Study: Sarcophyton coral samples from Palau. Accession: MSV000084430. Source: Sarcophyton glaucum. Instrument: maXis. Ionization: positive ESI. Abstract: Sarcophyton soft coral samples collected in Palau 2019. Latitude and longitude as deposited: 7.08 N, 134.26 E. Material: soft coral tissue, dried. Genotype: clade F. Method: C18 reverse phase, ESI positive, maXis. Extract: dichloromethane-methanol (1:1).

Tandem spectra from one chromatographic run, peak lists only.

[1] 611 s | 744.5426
(184.0507,720)
(251.0743,346)
(269.0865,57)
(576.4954,262)
(577.4984,151)
(632.4143,83)
(684.5189,120)
(741.5742,83)
(742.5251,139)
(744.5411,999)

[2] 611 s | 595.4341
(323.1820,43)
(339.1821,229)
(339.2166,58)
(341.1985,112)
(355.2110,63)
(592.4457,299)
(592.6753,137)
(593.4475,277)
(593.6764,73)
(595.4341,999)

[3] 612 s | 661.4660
(207.0444,53)
(225.0567,275)
(377.1847,47)
(489.3140,95)
(549.3367,110)
(601.4437,140)
(602.4475,55)
(658.5023,161)
(659.5042,86)
(661.4657,999)

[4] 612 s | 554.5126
(95.0519,162)
(252.2170,307)
(266.2668,236)
(284.2812,267)
(296.3189,186)
(518.4884,654)
(519.4957,229)
(536.5005,999)
(537.5073,502)
(552.6053,266)

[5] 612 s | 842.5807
(300.1457,45)
(318.1583,34)
(328.1435,24)
(346.1550,152)
(347.1575,29)
(364.1655,32)
(670.4297,36)
(782.5593,85)
(783.5714,64)
(842.5801,999)

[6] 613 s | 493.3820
(269.1200,191)
(381.2520,749)
(382.2538,198)
(493.3813,999)

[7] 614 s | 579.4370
(321.1720,19)
(323.1856,77)
(324.1897,12)
(325.2001,20)
(577.4269,37)
(579.4371,999)

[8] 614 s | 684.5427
(179.0490,184)
(207.0434,148)
(225.0572,999)
(243.0680,120)
(264.1065,246)
(558.4783,246)
(625.4764,108)
(681.5227,108)
(682.5284,106)
(682.5987,342)

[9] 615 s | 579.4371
(95.0154,8)
(121.0709,7)
(149.0670,8)
(321.1678,8)
(323.1863,141)
(324.1888,43)
(325.2038,37)
(326.2016,7)
(577.4291,54)
(579.4368,999)

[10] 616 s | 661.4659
(207.0450,86)
(225.0562,335)
(489.3151,78)
(546.3755,93)
(549.3367,131)
(601.4418,98)
(602.4486,46)
(658.5004,513)
(659.5062,265)
(661.4660,999)

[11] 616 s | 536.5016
(119.0549,61)
(250.2372,69)
(262.2372,999)
(263.2423,187)
(264.2507,106)
(265.2538,64)
(280.2512,206)
(281.2538,66)
(282.2650,239)
(533.4470,48)

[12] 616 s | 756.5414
(320.1382,162)
(321.1387,35)
(361.2651,40)
(362.2683,33)
(584.3921,53)
(644.4142,59)
(696.5201,89)
(697.5223,37)
(753.5550,30)
(756.5409,999)

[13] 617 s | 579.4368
(147.0906,17)
(159.0933,17)
(321.1691,29)
(323.1866,318)
(324.1907,70)
(325.2025,138)
(327.2177,20)
(341.1985,20)
(577.4268,138)
(579.4360,999)

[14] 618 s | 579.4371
(107.0531,9)
(147.0898,11)
(175.0878,10)
(323.1852,154)
(324.1900,42)
(325.2017,32)
(326.2020,12)
(327.2190,10)
(577.4325,39)
(579.4374,999)

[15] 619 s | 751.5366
(307.2884,17)
(320.1382,16)
(361.2643,77)
(362.2696,19)
(392.2831,27)
(495.2889,65)
(497.3040,156)
(498.3094,34)
(749.5575,46)
(751.5366,999)

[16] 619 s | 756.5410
(320.1389,66)
(361.2645,53)
(362.2650,47)
(584.3943,47)
(644.4171,56)
(696.5160,60)
(697.5313,47)
(753.5435,230)
(754.5497,60)
(756.5395,999)

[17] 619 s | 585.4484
(95.0171,36)
(147.0901,30)
(282.2699,53)
(301.2043,57)
(325.1978,47)
(327.2188,57)
(431.3425,30)
(582.4541,501)
(583.4647,666)
(585.4459,999)

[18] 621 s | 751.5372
(307.2858,147)
(321.3050,81)
(361.2642,936)
(362.2685,192)
(392.2857,209)
(393.2904,88)
(497.3069,170)
(498.3062,92)
(749.5540,234)
(751.5384,999)

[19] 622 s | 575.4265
(135.0867,10)
(323.1855,138)
(351.1672,47)
(352.1717,14)
(463.2982,246)
(464.3009,78)
(572.4733,14)
(573.4451,20)
(573.4863,24)
(575.4269,999)

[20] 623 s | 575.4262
(323.1852,38)
(351.1679,52)
(352.1702,11)
(463.2982,278)
(464.3019,61)
(573.4458,15)
(575.4258,999)

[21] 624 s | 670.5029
(417.3044,48)
(428.2363,19)
(446.2477,77)
(447.2471,31)
(558.3751,209)
(559.3766,77)
(667.5120,36)
(668.5194,29)
(668.5873,29)
(670.5026,999)

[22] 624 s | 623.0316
(365.2006,209)
(393.9627,163)
(475.9895,159)
(477.9846,256)
(540.0026,846)
(558.0115,187)
(561.4257,481)
(562.4308,214)
(621.4460,565)
(623.0301,999)

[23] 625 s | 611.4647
(296.3193,15)
(353.1984,42)
(355.2146,183)
(356.2144,26)
(357.2340,21)
(608.4281,88)
(608.6709,50)
(609.4456,93)
(609.6707,29)
(611.4634,999)

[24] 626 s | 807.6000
(184.0500,33)
(210.1595,15)
(725.5643,13)
(737.5755,16)
(803.6109,22)
(804.6118,62)
(804.6824,13)
(805.6108,27)
(805.6508,28)
(807.6015,999)

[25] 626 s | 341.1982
(109.0350,53)
(112.0387,53)
(161.0702,81)
(229.1319,59)
(297.1783,64)
(339.1808,261)
(341.1983,999)

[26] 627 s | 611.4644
(121.0716,10)
(353.1994,14)
(355.2151,191)
(356.2185,52)
(357.2298,30)
(608.4196,223)
(608.6679,30)
(609.4329,145)
(609.6711,26)
(611.4633,999)

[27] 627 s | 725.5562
(104.0749,21)
(469.3105,378)
(470.3136,75)
(471.3173,30)
(593.5173,39)
(685.4362,28)
(686.4380,18)
(722.5497,23)
(723.5625,25)
(725.5562,999)

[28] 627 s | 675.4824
(297.2428,15)
(381.3397,21)
(417.3039,32)
(451.2242,55)
(563.3531,149)
(564.3606,68)
(565.3646,17)
(672.5031,34)
(673.5434,244)
(675.4831,999)

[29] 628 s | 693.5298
(353.2202,7)
(411.2636,41)
(412.2680,9)
(436.2773,9)
(438.2957,8)
(690.4904,5)
(691.4579,6)
(691.5654,7)
(693.5297,999)

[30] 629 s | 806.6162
(184.0513,19)
(210.1647,6)
(245.0961,5)
(496.3258,8)
(802.6175,6)
(803.6078,34)
(804.6059,30)
(806.6152,999)

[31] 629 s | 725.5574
(104.0730,45)
(347.2089,45)
(469.3098,374)
(470.3139,137)
(662.5553,40)
(685.4377,166)
(686.4373,74)
(722.5684,161)
(723.5526,138)
(725.5564,999)

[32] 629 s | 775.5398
(120.9364,68)
(163.9830,103)
(633.5248,62)
(663.4097,67)
(731.5034,153)
(772.3508,69)
(772.5774,64)
(773.3499,82)
(773.6110,152)
(775.5375,999)

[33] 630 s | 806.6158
(184.0515,7)
(803.6279,12)
(804.6160,8)
(806.6158,999)

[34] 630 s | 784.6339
(259.2256,147)
(276.2539,999)
(277.2570,216)
(294.2661,126)
(328.3116,175)
(424.3710,126)
(586.5537,250)
(587.5607,137)
(588.5667,115)
(604.5635,196)

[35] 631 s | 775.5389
(163.9829,149)
(184.0506,76)
(633.5225,87)
(731.5000,231)
(772.3471,560)
(772.5728,136)
(773.3438,466)
(773.5871,91)
(773.6199,98)
(775.5378,999)

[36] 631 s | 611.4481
(296.3164,234)
(307.1905,238)
(352.3832,178)
(355.2159,611)
(357.2310,775)
(590.6630,202)
(608.4694,323)
(608.6681,999)
(609.4481,657)
(609.6726,487)

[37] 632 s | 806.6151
(184.0508,30)
(210.1695,11)
(226.9304,10)
(676.5856,10)
(677.5737,12)
(737.5932,9)
(803.6263,31)
(804.6133,16)
(804.7045,16)
(806.6154,999)

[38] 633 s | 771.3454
(120.9370,56)
(163.9824,52)
(184.0504,51)
(633.5215,47)
(731.5007,156)
(732.5043,52)
(767.5671,62)
(768.5690,91)
(769.6331,209)
(771.3450,999)

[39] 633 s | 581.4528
(282.2626,21)
(323.1871,251)
(324.1895,83)
(324.3500,18)
(325.2013,143)
(326.2048,50)
(327.1829,18)
(327.2144,34)
(579.4376,310)
(581.4537,999)

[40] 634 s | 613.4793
(340.3105,33)
(353.1973,33)
(355.2137,207)
(356.2150,40)
(357.2296,274)
(358.2328,42)
(359.2288,39)
(610.4537,78)
(611.4637,526)
(613.4789,999)

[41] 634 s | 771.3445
(163.9831,582)
(184.0506,234)
(463.2148,218)
(633.5201,331)
(731.5001,871)
(732.5052,357)
(767.5755,295)
(768.5726,635)
(769.6304,999)
(771.3434,503)

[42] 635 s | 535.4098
(93.0365,39)
(95.0150,105)
(149.0707,57)
(252.2515,57)
(264.2531,581)
(265.2556,61)
(282.2646,140)
(307.1902,196)
(308.1939,58)
(535.4097,999)

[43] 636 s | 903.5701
(537.2478,157)
(538.2553,425)
(565.2414,318)
(566.2491,123)
(607.2564,193)
(625.2659,999)
(626.2699,360)
(885.5586,266)
(886.5605,165)
(903.5688,873)

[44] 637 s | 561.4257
(95.0146,49)
(121.0708,29)
(149.0702,24)
(159.0908,25)
(307.1909,234)
(308.1940,47)
(559.1353,23)
(559.3770,28)
(559.5134,160)
(561.4260,999)

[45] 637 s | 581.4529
(282.2650,43)
(296.3180,35)
(300.3081,37)
(323.1854,206)
(324.1877,46)
(325.2016,218)
(326.2053,47)
(327.2203,69)
(579.4446,712)
(581.4514,999)

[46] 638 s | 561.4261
(95.0155,62)
(149.0708,51)
(282.2707,37)
(307.1903,155)
(308.1926,34)
(558.4509,45)
(559.3850,67)
(559.4610,65)
(559.5186,307)
(561.4258,999)

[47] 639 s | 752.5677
(203.1580,27)
(294.3008,23)
(307.2889,37)
(361.2636,208)
(362.2686,67)
(392.2854,61)
(469.3053,54)
(611.5408,19)
(749.5505,18)
(752.5756,999)

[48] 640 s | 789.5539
(279.0721,88)
(297.0840,55)
(617.4048,41)
(677.4271,51)
(729.5281,69)
(730.5339,63)
(786.0603,39)
(786.5881,180)
(787.5940,122)
(789.5526,999)

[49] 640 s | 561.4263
(95.0145,34)
(107.0568,27)
(123.0507,25)
(285.2086,28)
(307.1902,153)
(308.1917,49)
(559.1346,52)
(559.3730,46)
(559.5129,378)
(561.4258,999)

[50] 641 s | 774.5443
(120.9362,346)
(163.9831,611)
(633.5193,431)
(634.5326,178)
(731.5014,993)
(732.5039,411)
(771.5682,254)
(771.6234,207)
(772.5782,730)
(774.5471,999)

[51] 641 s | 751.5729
(361.2652,39)
(362.2671,12)
(392.2871,8)
(469.3128,18)
(470.3132,11)
(611.5344,6)
(709.5198,9)
(748.6235,5)
(749.5892,6)
(751.5735,999)

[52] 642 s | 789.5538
(279.0708,128)
(297.0836,128)
(353.1481,30)
(617.4036,30)
(677.4293,35)
(729.5323,101)
(730.5352,54)
(786.5903,151)
(787.5955,103)
(789.5537,999)

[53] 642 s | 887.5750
(549.2466,95)
(591.2600,999)
(592.2627,387)
(608.2639,137)
(609.2695,473)
(610.2734,176)
(869.5622,98)
(884.6298,163)
(885.6285,123)
(887.5731,229)

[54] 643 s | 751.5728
(294.2982,9)
(361.2643,60)
(362.2653,16)
(392.2858,26)
(469.3117,20)
(694.5473,30)
(695.5490,10)
(748.6298,15)
(749.5751,16)
(751.5723,999)

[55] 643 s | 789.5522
(207.0794,28)
(279.0721,116)
(297.0841,83)
(617.3987,34)
(677.4267,38)
(729.5303,119)
(730.5374,41)
(786.5871,124)
(787.5929,101)
(789.5529,999)

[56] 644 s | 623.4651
(307.1917,27)
(367.2147,75)
(393.9637,22)
(475.9888,31)
(477.9817,34)
(540.0012,95)
(558.0173,35)
(563.4408,79)
(564.4445,33)
(623.4640,999)

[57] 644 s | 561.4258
(90.9416,113)
(95.0152,113)
(277.2022,92)
(307.1912,135)
(559.1271,126)
(559.3831,195)
(559.4226,235)
(559.4685,265)
(559.5175,999)
(561.4282,649)

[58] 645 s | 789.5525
(261.0613,43)
(279.0718,190)
(297.0833,145)
(617.3971,40)
(677.4255,38)
(729.5304,89)
(730.5369,55)
(786.5903,104)
(787.5942,56)
(789.5516,999)

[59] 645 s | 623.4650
(367.2143,84)
(393.9642,105)
(415.9655,98)
(475.9897,137)
(477.9867,127)
(540.0037,547)
(558.0164,93)
(563.4420,102)
(620.4471,87)
(623.4625,999)

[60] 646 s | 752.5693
(105.0362,110)
(203.1594,325)
(307.2852,173)
(361.2644,999)
(362.2677,348)
(392.2803,286)
(611.5380,140)
(709.5267,118)
(749.5765,202)
(752.5754,870)

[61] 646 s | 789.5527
(233.0627,58)
(251.0748,60)
(279.0715,278)
(297.0826,229)
(298.0876,38)
(617.4048,39)
(729.5280,86)
(786.5872,65)
(787.6055,44)
(789.5522,999)

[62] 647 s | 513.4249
(88.0395,18)
(256.2483,99)
(283.2511,133)
(295.1364,20)
(300.3099,17)
(312.2891,25)
(356.3779,68)
(357.3904,24)
(510.5821,18)
(513.4241,999)

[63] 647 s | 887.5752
(531.2372,102)
(559.2318,86)
(591.2597,999)
(592.2619,463)
(608.2637,153)
(609.2703,512)
(610.2745,191)
(869.5620,109)
(885.5598,131)
(887.5721,269)

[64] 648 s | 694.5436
(374.2951,188)
(375.2990,32)
(438.2961,402)
(439.2971,104)
(440.2954,31)
(630.5430,243)
(631.5479,132)
(691.5158,71)
(692.5090,74)
(694.5427,999)

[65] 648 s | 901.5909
(531.2372,93)
(559.2316,92)
(563.2639,137)
(591.2591,999)
(592.2625,366)
(623.2863,299)
(624.2866,104)
(869.5616,188)
(870.5681,117)
(901.5908,297)

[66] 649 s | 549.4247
(95.0160,31)
(133.0720,22)
(149.0686,27)
(161.0713,23)
(265.1978,16)
(296.3212,23)
(307.1904,170)
(308.1956,29)
(547.3354,15)
(549.4254,999)

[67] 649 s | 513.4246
(228.2167,86)
(256.2469,538)
(274.2563,159)
(283.2478,397)
(284.2482,69)
(311.2862,52)
(356.3786,281)
(357.3818,239)
(510.5735,45)
(513.4238,999)

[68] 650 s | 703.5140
(286.1284,17)
(304.1414,16)
(322.1559,15)
(350.1493,11)
(434.2812,14)
(462.2814,11)
(479.2554,35)
(591.3854,155)
(592.3893,50)
(703.5138,999)

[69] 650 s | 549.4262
(93.0357,17)
(95.0161,69)
(119.0567,25)
(121.0708,18)
(145.0745,33)
(149.0704,72)
(217.1390,16)
(307.1905,232)
(308.1940,50)
(549.4246,999)

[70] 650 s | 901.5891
(531.2379,108)
(563.2648,133)
(591.2585,999)
(592.2636,361)
(622.2762,96)
(623.2853,336)
(624.2907,136)
(869.5629,166)
(870.5669,156)
(901.5856,382)

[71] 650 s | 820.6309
(146.9539,18)
(258.1367,22)
(348.1348,31)
(613.5580,23)
(635.5344,26)
(759.5388,55)
(760.5406,54)
(817.6476,23)
(818.6125,63)
(820.6308,999)

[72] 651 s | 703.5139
(322.1525,9)
(434.2813,9)
(461.2474,10)
(462.2795,7)
(479.2563,39)
(480.2614,10)
(591.3857,165)
(592.3894,54)
(593.3921,15)
(703.5137,999)

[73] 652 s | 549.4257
(107.0544,137)
(262.2392,135)
(296.3149,151)
(307.1921,173)
(308.1923,84)
(356.3787,100)
(546.3704,85)
(547.3763,95)
(547.4423,91)
(549.4268,999)

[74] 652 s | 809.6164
(158.9394,8)
(184.0507,5)
(226.9319,6)
(527.3475,14)
(555.2196,5)
(807.6617,8)
(809.6155,999)

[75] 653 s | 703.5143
(286.1284,10)
(304.1393,13)
(322.1523,13)
(350.1484,11)
(434.2847,10)
(479.2561,37)
(480.2624,11)
(591.3853,173)
(592.3899,55)
(703.5141,999)

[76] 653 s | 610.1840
(167.0307,145)
(221.0650,222)
(239.0769,336)
(266.9843,154)
(284.9948,333)
(299.0482,338)
(355.0592,999)
(356.0607,316)
(357.0575,202)
(607.4697,217)

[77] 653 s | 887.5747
(531.2369,112)
(591.2590,999)
(592.2618,386)
(593.2664,84)
(608.2650,125)
(609.2695,468)
(610.2738,191)
(869.5632,98)
(870.5683,80)
(887.5730,274)

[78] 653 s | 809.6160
(527.3539,10)
(528.3564,7)
(583.2516,9)
(806.6084,5)
(809.6157,999)

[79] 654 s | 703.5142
(97.0671,9)
(461.2489,7)
(479.2578,51)
(480.2636,10)
(591.3854,171)
(592.3886,55)
(593.3913,13)
(647.4594,7)
(701.5334,9)
(703.5134,999)

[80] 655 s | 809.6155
(158.9389,7)
(226.9294,5)
(383.3571,5)
(527.3463,15)
(583.2572,9)
(806.6230,7)
(806.6794,6)
(807.6109,10)
(807.7106,11)
(809.6156,999)

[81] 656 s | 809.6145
(184.0525,20)
(527.3563,17)
(555.2126,14)
(583.2511,37)
(584.2493,10)
(806.6241,13)
(806.6761,14)
(807.6207,29)
(807.7178,15)
(809.6141,999)

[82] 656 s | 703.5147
(123.0863,52)
(311.2610,77)
(495.2649,72)
(551.3276,91)
(564.4417,84)
(591.3872,134)
(607.3907,101)
(663.4557,85)
(701.5344,104)
(703.5121,999)

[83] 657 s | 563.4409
(119.0561,22)
(161.1111,23)
(307.1886,195)
(308.1920,41)
(309.1941,31)
(560.3836,21)
(560.5226,88)
(561.3891,52)
(561.4305,33)
(563.4415,999)

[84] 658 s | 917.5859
(552.2710,128)
(565.2458,151)
(579.2603,392)
(580.2620,189)
(607.2554,293)
(639.2825,724)
(640.2854,297)
(885.5605,491)
(886.5635,289)
(917.5856,999)

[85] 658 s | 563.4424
(95.0146,29)
(119.0551,15)
(159.0910,14)
(161.1061,15)
(307.1905,221)
(308.1940,55)
(560.5165,44)
(561.4529,19)
(561.5125,18)
(563.4399,999)

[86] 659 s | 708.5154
(439.1971,136)
(495.2632,814)
(496.2664,284)
(551.3256,999)
(552.3294,378)
(607.3910,902)
(608.3959,425)
(663.4543,735)
(664.4581,386)
(665.4606,83)

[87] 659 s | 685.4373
(682.5984,8)
(685.4374,999)

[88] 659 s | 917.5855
(552.2705,121)
(565.2430,121)
(579.2592,401)
(580.2640,209)
(607.2551,265)
(639.2808,754)
(640.2854,297)
(885.5583,445)
(886.5593,302)
(917.5842,999)

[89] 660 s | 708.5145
(439.1971,133)
(495.2619,730)
(496.2661,252)
(551.3267,993)
(552.3296,391)
(607.3904,999)
(608.3940,437)
(609.3964,100)
(663.4545,855)
(664.4574,391)

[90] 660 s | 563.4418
(95.0157,70)
(105.0372,24)
(121.0712,21)
(173.1112,21)
(307.1903,325)
(308.1961,85)
(560.5211,51)
(561.3594,24)
(561.3882,24)
(563.4412,999)

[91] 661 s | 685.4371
(685.4370,999)

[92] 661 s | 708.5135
(439.1975,142)
(495.2619,815)
(496.2657,278)
(551.3262,999)
(552.3298,379)
(607.3907,993)
(608.3939,454)
(609.3970,92)
(663.4545,806)
(664.4579,407)

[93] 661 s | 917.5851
(552.2679,142)
(565.2451,180)
(579.2608,475)
(580.2646,293)
(607.2556,265)
(639.2820,698)
(640.2834,239)
(885.5568,341)
(886.5651,192)
(917.5850,999)

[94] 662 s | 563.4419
(95.0146,25)
(159.0939,27)
(161.1097,27)
(307.1885,163)
(308.1925,46)
(560.5211,127)
(561.3060,26)
(561.3534,37)
(561.5256,36)
(563.4432,999)

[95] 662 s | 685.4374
(685.4373,999)

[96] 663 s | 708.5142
(439.1970,160)
(495.2623,885)
(496.2659,274)
(551.3265,999)
(552.3298,400)
(607.3904,923)
(608.3939,430)
(663.4543,719)
(664.4575,345)
(665.4611,78)

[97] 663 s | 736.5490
(74.0589,118)
(331.1758,28)
(416.3054,241)
(417.3070,26)
(480.3055,227)
(481.3131,95)
(614.5472,35)
(672.5544,318)
(673.5581,128)
(736.5536,999)

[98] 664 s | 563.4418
(93.0358,12)
(95.0152,64)
(121.0715,18)
(149.0700,39)
(161.0717,17)
(285.2056,14)
(307.1905,220)
(308.1938,38)
(560.5155,34)
(563.4410,999)

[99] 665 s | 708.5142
(439.1967,135)
(495.2620,793)
(496.2662,271)
(551.3254,999)
(552.3310,354)
(607.3908,820)
(608.3938,407)
(609.3964,72)
(663.4539,660)
(664.4582,290)

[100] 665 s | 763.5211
(101.0379,999)
(102.0946,166)
(196.0737,101)
(377.2246,127)
(705.4861,84)
(707.4921,90)
(760.5901,153)
(760.6477,350)
(761.5275,88)
(761.6427,223)

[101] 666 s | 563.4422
(95.0155,63)
(121.0710,13)
(149.0699,44)
(161.0706,16)
(285.2081,15)
(307.1903,207)
(308.1939,44)
(560.5193,69)
(561.5232,16)
(563.4415,999)

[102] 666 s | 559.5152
(95.0153,94)
(119.0542,19)
(121.0714,22)
(145.0748,22)
(149.0695,67)
(161.0709,28)
(285.2085,25)
(307.1906,403)
(308.1940,28)
(559.5158,999)

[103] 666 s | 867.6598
(269.2101,18)
(281.0375,28)
(299.0494,67)
(300.0491,16)
(415.0324,36)
(503.1034,18)
(563.4398,23)
(591.2555,24)
(796.5182,43)
(867.6602,999)

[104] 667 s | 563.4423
(95.0153,64)
(107.0534,15)
(121.0711,14)
(149.0697,41)
(161.0711,13)
(307.1905,212)
(308.1942,45)
(560.5188,109)
(561.5233,31)
(563.4420,999)

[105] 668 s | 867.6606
(104.0736,13)
(563.4477,25)
(564.4363,12)
(585.3981,10)
(796.5272,71)
(797.5300,36)
(798.5391,15)
(811.4657,12)
(865.6927,24)
(867.6591,999)

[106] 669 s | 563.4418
(95.0155,46)
(121.0712,13)
(145.0744,15)
(149.0694,22)
(307.1906,115)
(308.1960,22)
(560.5192,307)
(561.5227,74)
(563.4414,999)

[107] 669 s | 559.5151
(95.0162,10)
(119.0557,6)
(149.0697,8)
(307.1906,48)
(559.5151,999)

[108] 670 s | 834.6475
(831.6293,8)
(834.6486,999)

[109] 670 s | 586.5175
(95.0154,149)
(281.2798,436)
(282.2671,999)
(283.2664,918)
(284.2714,288)
(299.2948,354)
(300.2942,286)
(538.5405,299)
(566.5513,145)
(584.4828,277)

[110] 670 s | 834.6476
(496.3220,5)
(834.6478,999)

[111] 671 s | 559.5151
(95.0154,6)
(149.0702,6)
(307.1924,30)
(559.5151,999)

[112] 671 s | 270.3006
(100.0800,27)
(102.0936,32)
(148.0619,32)
(186.1989,387)
(187.2020,39)
(226.2352,154)
(227.2290,33)
(254.2345,22)
(268.2491,34)
(270.3000,999)

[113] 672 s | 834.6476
(830.6037,7)
(831.6161,5)
(832.6090,5)
(834.6483,999)

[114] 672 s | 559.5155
(121.0736,7)
(145.0739,8)
(147.0881,5)
(161.0758,8)
(226.9308,6)
(307.1914,41)
(557.4550,11)
(559.5146,999)

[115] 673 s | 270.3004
(97.0664,41)
(100.0785,23)
(102.0952,50)
(184.1808,39)
(186.1992,290)
(187.2000,91)
(226.2333,125)
(268.2469,35)
(270.2988,999)

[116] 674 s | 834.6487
(158.9404,10)
(226.9341,16)
(370.0398,11)
(768.5658,9)
(790.4957,8)
(831.1147,22)
(831.6172,25)
(832.5800,9)
(832.6277,12)
(834.6489,999)

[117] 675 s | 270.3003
(102.0942,44)
(184.1796,61)
(186.1988,508)
(187.2009,63)
(226.2348,196)
(227.2398,31)
(230.1208,55)
(254.2339,53)
(268.2522,34)
(270.2992,999)

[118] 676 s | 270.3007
(91.0189,24)
(97.0672,30)
(100.0801,26)
(102.0951,47)
(114.0943,22)
(186.1997,397)
(190.0928,23)
(226.2342,193)
(227.2422,50)
(270.2994,999)
